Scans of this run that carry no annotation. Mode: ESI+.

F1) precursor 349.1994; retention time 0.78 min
* {349.199, 397}
* {332.175, 70}
* {291.150, 36}
* {290.148, 223}
* {280.143, 35}
* {229.112, 38}
* {198.084, 43}
* {165.125, 130}
* {164.119, 999}
* {162.102, 68}
* {148.096, 51}
* {147.093, 128}
* {136.083, 35}
* {126.071, 34}
* {122.099, 152}
* {120.080, 42}
* {108.067, 36}
* {105.073, 110}

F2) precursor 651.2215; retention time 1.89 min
* {504.967, 111}
* {476.810, 111}
* {456.500, 156}
* {404.004, 111}
* {400.925, 100}
* {364.722, 111}
* {338.106, 131}
* {337.110, 999}
* {334.832, 174}
* {323.072, 125}
* {317.933, 127}
* {313.177, 136}
* {307.128, 138}
* {289.787, 104}
* {260.861, 127}
* {209.186, 113}
* {197.084, 104}
* {155.082, 136}

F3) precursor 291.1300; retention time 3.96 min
* {291.130, 999}
* {275.097, 109}
* {261.087, 165}
* {234.185, 123}
* {233.143, 151}
* {213.107, 141}
* {185.051, 144}
* {184.040, 203}
* {183.038, 156}
* {169.066, 111}
* {156.082, 125}
* {152.060, 122}
* {143.095, 115}
* {136.108, 109}
* {125.009, 108}
* {124.088, 108}
* {105.072, 102}
* {79.057, 104}

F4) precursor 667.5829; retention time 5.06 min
* {485.115, 66}
* {429.219, 62}
* {425.252, 61}
* {360.268, 66}
* {356.283, 61}
* {339.170, 81}
* {335.297, 418}
* {334.297, 999}
* {330.178, 65}
* {317.033, 58}
* {290.269, 274}
* {248.980, 58}
* {202.122, 61}
* {184.038, 57}
* {164.951, 77}
* {147.115, 60}
* {104.057, 59}
* {93.071, 59}

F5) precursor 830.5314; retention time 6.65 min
* {506.349, 167}
* {505.344, 255}
* {504.340, 999}
* {457.316, 113}
* {448.277, 115}
* {446.265, 123}
* {445.274, 181}
* {445.155, 132}
* {433.296, 120}
* {433.254, 130}
* {420.261, 118}
* {417.261, 224}
* {398.235, 116}
* {387.217, 125}
* {369.232, 156}
* {221.073, 123}
* {101.060, 116}
* {98.098, 111}

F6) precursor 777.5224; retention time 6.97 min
* {775.468, 167}
* {548.346, 108}
* {493.531, 106}
* {447.281, 111}
* {429.269, 123}
* {415.253, 113}
* {412.244, 164}
* {411.247, 999}
* {409.201, 106}
* {403.281, 290}
* {399.303, 111}
* {394.252, 110}
* {393.237, 551}
* {389.267, 105}
* {350.681, 129}
* {337.187, 101}
* {331.226, 150}
* {264.133, 111}

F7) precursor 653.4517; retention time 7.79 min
* {599.249, 79}
* {543.203, 127}
* {350.218, 228}
* {349.211, 999}
* {340.357, 91}
* {338.114, 111}
* {337.106, 248}
* {313.119, 72}
* {293.123, 67}
* {285.237, 67}
* {250.132, 76}
* {209.080, 67}
* {198.116, 67}
* {195.180, 69}
* {193.120, 71}
* {123.089, 69}
* {96.091, 67}
* {81.032, 70}

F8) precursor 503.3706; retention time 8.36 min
* {503.367, 999}
* {485.362, 224}
* {469.301, 224}
* {417.264, 144}
* {403.062, 154}
* {398.073, 146}
* {394.290, 149}
* {370.351, 146}
* {299.164, 163}
* {279.150, 170}
* {242.861, 172}
* {197.079, 135}
* {186.134, 137}
* {185.062, 149}
* {176.061, 151}
* {164.048, 158}
* {155.082, 146}
* {110.060, 144}

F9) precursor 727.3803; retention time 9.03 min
* {708.487, 82}
* {465.279, 77}
* {459.070, 77}
* {421.424, 82}
* {409.219, 85}
* {341.834, 78}
* {339.111, 170}
* {338.107, 433}
* {337.105, 999}
* {280.081, 82}
* {247.943, 82}
* {241.046, 78}
* {236.236, 74}
* {233.040, 74}
* {150.013, 72}
* {148.132, 72}
* {140.067, 74}
* {82.948, 98}

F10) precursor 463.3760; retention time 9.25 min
* {336.187, 387}
* {257.080, 478}
* {255.235, 520}
* {247.101, 443}
* {242.281, 373}
* {214.091, 380}
* {207.141, 485}
* {196.045, 485}
* {191.111, 373}
* {189.053, 457}
* {179.105, 422}
* {168.078, 387}
* {152.067, 450}
* {143.088, 570}
* {139.076, 422}
* {135.004, 999}
* {123.043, 422}
* {80.950, 366}

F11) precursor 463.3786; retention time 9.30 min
* {367.255, 882}
* {340.318, 765}
* {318.952, 869}
* {317.133, 714}
* {234.067, 999}
* {227.025, 843}
* {219.070, 960}
* {214.950, 804}
* {196.062, 714}
* {191.018, 753}
* {187.069, 947}
* {168.075, 753}
* {161.058, 791}
* {159.114, 765}
* {137.061, 700}
* {133.092, 688}
* {118.076, 830}
* {86.096, 986}

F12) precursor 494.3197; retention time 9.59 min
* {492.383, 230}
* {480.325, 213}
* {435.202, 240}
* {422.238, 491}
* {421.228, 521}
* {419.167, 237}
* {383.184, 322}
* {371.236, 217}
* {366.175, 355}
* {365.173, 999}
* {363.171, 268}
* {357.151, 339}
* {275.278, 234}
* {272.033, 237}
* {253.060, 217}
* {184.889, 257}
* {183.971, 281}
* {133.084, 250}

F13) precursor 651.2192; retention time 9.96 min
* {649.485, 143}
* {535.050, 126}
* {421.343, 121}
* {417.208, 152}
* {396.773, 121}
* {357.151, 150}
* {338.107, 370}
* {337.102, 999}
* {315.203, 121}
* {295.152, 126}
* {270.971, 128}
* {253.099, 134}
* {210.139, 143}
* {190.096, 128}
* {190.022, 124}
* {135.004, 167}
* {132.989, 121}
* {129.957, 158}

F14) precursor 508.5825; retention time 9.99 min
* {508.586, 999}
* {489.680, 135}
* {360.110, 130}
* {343.224, 150}
* {307.118, 143}
* {270.968, 141}
* {267.059, 148}
* {261.707, 141}
* {256.915, 152}
* {243.940, 145}
* {242.290, 145}
* {231.066, 135}
* {196.954, 132}
* {186.898, 141}
* {184.887, 154}
* {181.103, 150}
* {123.036, 148}
* {115.048, 154}

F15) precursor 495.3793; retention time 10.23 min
* {495.383, 999}
* {493.341, 324}
* {366.174, 335}
* {300.810, 340}
* {270.324, 335}
* {255.000, 324}
* {233.073, 313}
* {216.924, 319}
* {210.102, 404}
* {197.082, 298}
* {184.884, 319}
* {163.059, 324}
* {160.806, 319}
* {158.971, 436}
* {147.024, 351}
* {134.091, 292}
* {123.047, 335}
* {80.947, 361}

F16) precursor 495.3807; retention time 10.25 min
* {495.379, 999}
* {451.344, 238}
* {434.210, 196}
* {393.103, 186}
* {298.168, 196}
* {277.253, 215}
* {271.246, 176}
* {255.245, 193}
* {242.853, 183}
* {233.025, 349}
* {228.069, 186}
* {196.112, 180}
* {172.132, 176}
* {152.021, 173}
* {111.053, 215}
* {110.073, 209}
* {90.978, 271}
* {80.950, 395}

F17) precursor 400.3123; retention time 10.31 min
* {400.307, 999}
* {373.317, 394}
* {346.114, 416}
* {312.294, 394}
* {312.221, 522}
* {311.140, 462}
* {283.260, 492}
* {234.191, 469}
* {212.039, 409}
* {209.074, 469}
* {206.901, 394}
* {197.981, 583}
* {191.196, 560}
* {188.100, 409}
* {171.994, 439}
* {171.117, 462}
* {135.122, 439}
* {134.024, 386}

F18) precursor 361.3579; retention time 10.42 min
* {361.358, 999}
* {359.167, 131}
* {347.332, 70}
* {318.047, 81}
* {307.201, 89}
* {300.280, 78}
* {271.767, 77}
* {257.715, 92}
* {251.209, 81}
* {249.231, 97}
* {241.237, 71}
* {202.117, 78}
* {179.140, 124}
* {176.082, 77}
* {163.075, 124}
* {158.963, 125}
* {136.120, 73}
* {90.977, 135}

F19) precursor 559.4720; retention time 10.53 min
* {559.471, 999}
* {557.497, 222}
* {557.449, 392}
* {359.058, 215}
* {296.082, 225}
* {287.010, 206}
* {266.286, 212}
* {231.196, 284}
* {230.982, 215}
* {196.862, 232}
* {195.061, 209}
* {177.089, 242}
* {158.970, 255}
* {151.015, 248}
* {140.904, 206}
* {138.052, 212}
* {123.862, 209}
* {87.977, 212}

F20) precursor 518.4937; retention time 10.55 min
* {434.261, 593}
* {391.108, 680}
* {313.135, 615}
* {304.816, 812}
* {298.337, 758}
* {271.115, 626}
* {258.824, 615}
* {227.083, 999}
* {182.156, 582}
* {176.038, 626}
* {172.031, 582}
* {163.113, 637}
* {149.133, 867}
* {135.115, 615}
* {125.020, 702}
* {122.062, 702}
* {96.077, 670}
* {94.063, 593}

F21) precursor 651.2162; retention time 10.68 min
* {605.457, 114}
* {363.293, 112}
* {349.257, 119}
* {338.113, 165}
* {337.107, 999}
* {335.932, 105}
* {300.969, 110}
* {282.284, 109}
* {275.136, 119}
* {269.964, 105}
* {226.954, 124}
* {197.143, 110}
* {179.110, 145}
* {159.099, 114}
* {152.966, 107}
* {139.069, 122}
* {133.106, 131}
* {121.025, 115}

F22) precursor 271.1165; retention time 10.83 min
* {255.140, 148}
* {254.109, 181}
* {231.136, 131}
* {230.140, 999}
* {225.137, 134}
* {214.106, 145}
* {211.129, 145}
* {210.223, 169}
* {189.102, 136}
* {185.092, 143}
* {155.061, 148}
* {149.081, 166}
* {148.089, 488}
* {137.038, 138}
* {133.071, 143}
* {131.066, 150}
* {110.073, 136}
* {109.070, 162}

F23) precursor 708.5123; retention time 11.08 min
* {665.450, 204}
* {664.457, 396}
* {663.452, 999}
* {608.394, 292}
* {607.389, 855}
* {552.347, 271}
* {551.332, 348}
* {495.340, 160}
* {495.264, 619}
* {448.990, 146}
* {338.074, 144}
* {337.132, 144}
* {282.281, 167}
* {255.020, 144}
* {216.933, 160}
* {195.067, 148}
* {175.029, 144}
* {162.056, 169}

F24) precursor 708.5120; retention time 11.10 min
* {665.467, 199}
* {664.456, 176}
* {663.453, 999}
* {608.397, 305}
* {607.395, 984}
* {553.363, 125}
* {552.330, 155}
* {551.334, 552}
* {496.273, 298}
* {495.263, 675}
* {439.192, 178}
* {417.326, 136}
* {401.253, 123}
* {337.112, 123}
* {330.171, 154}
* {279.144, 125}
* {226.951, 190}
* {209.126, 125}

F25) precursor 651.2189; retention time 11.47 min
* {589.213, 121}
* {367.891, 115}
* {338.107, 179}
* {337.105, 999}
* {306.014, 115}
* {297.009, 119}
* {282.976, 119}
* {272.948, 135}
* {256.020, 123}
* {249.111, 119}
* {235.803, 131}
* {205.053, 149}
* {190.022, 123}
* {189.094, 131}
* {163.931, 115}
* {162.051, 129}
* {133.037, 187}
* {89.001, 169}

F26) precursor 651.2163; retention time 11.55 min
* {431.246, 130}
* {365.121, 113}
* {338.108, 166}
* {337.107, 999}
* {330.037, 118}
* {309.145, 113}
* {210.079, 124}
* {190.022, 152}
* {187.088, 132}
* {187.025, 128}
* {183.107, 115}
* {175.977, 128}
* {162.053, 118}
* {161.020, 134}
* {139.077, 160}
* {127.151, 140}
* {124.088, 188}
* {96.927, 122}

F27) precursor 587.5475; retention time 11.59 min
* {587.548, 999}
* {577.690, 160}
* {516.111, 160}
* {460.335, 154}
* {459.366, 144}
* {433.138, 132}
* {337.109, 148}
* {329.155, 124}
* {291.173, 144}
* {253.935, 185}
* {253.105, 138}
* {227.163, 122}
* {200.951, 124}
* {176.066, 160}
* {167.056, 122}
* {148.006, 146}
* {104.007, 142}
* {95.088, 128}

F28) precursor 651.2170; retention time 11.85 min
* {493.796, 168}
* {338.104, 198}
* {337.165, 198}
* {337.108, 999}
* {317.186, 155}
* {307.197, 163}
* {293.171, 168}
* {287.151, 190}
* {279.226, 166}
* {270.982, 179}
* {268.956, 157}
* {259.095, 168}
* {244.024, 168}
* {243.939, 182}
* {229.904, 174}
* {216.918, 274}
* {200.802, 168}
* {176.975, 163}

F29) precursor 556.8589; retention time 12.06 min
* {443.016, 547}
* {395.175, 547}
* {350.998, 594}
* {303.114, 594}
* {296.941, 584}
* {282.274, 631}
* {259.006, 688}
* {255.004, 547}
* {254.052, 594}
* {231.955, 584}
* {223.057, 650}
* {216.921, 999}
* {162.046, 622}
* {135.004, 622}
* {133.108, 547}
* {122.020, 509}
* {107.966, 698}
* {105.015, 594}

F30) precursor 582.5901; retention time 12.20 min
* {580.498, 180}
* {579.481, 141}
* {555.476, 137}
* {393.974, 149}
* {391.209, 129}
* {384.971, 133}
* {365.132, 125}
* {303.121, 133}
* {300.310, 180}
* {299.305, 394}
* {297.194, 121}
* {284.811, 145}
* {283.280, 327}
* {282.277, 999}
* {281.295, 212}
* {166.091, 121}
* {107.968, 121}
* {97.065, 141}

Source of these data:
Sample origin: Porites
MS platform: maXis
Study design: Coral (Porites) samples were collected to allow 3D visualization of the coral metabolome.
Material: coral tissue
Study: 3D Coral Metabolomics
MassIVE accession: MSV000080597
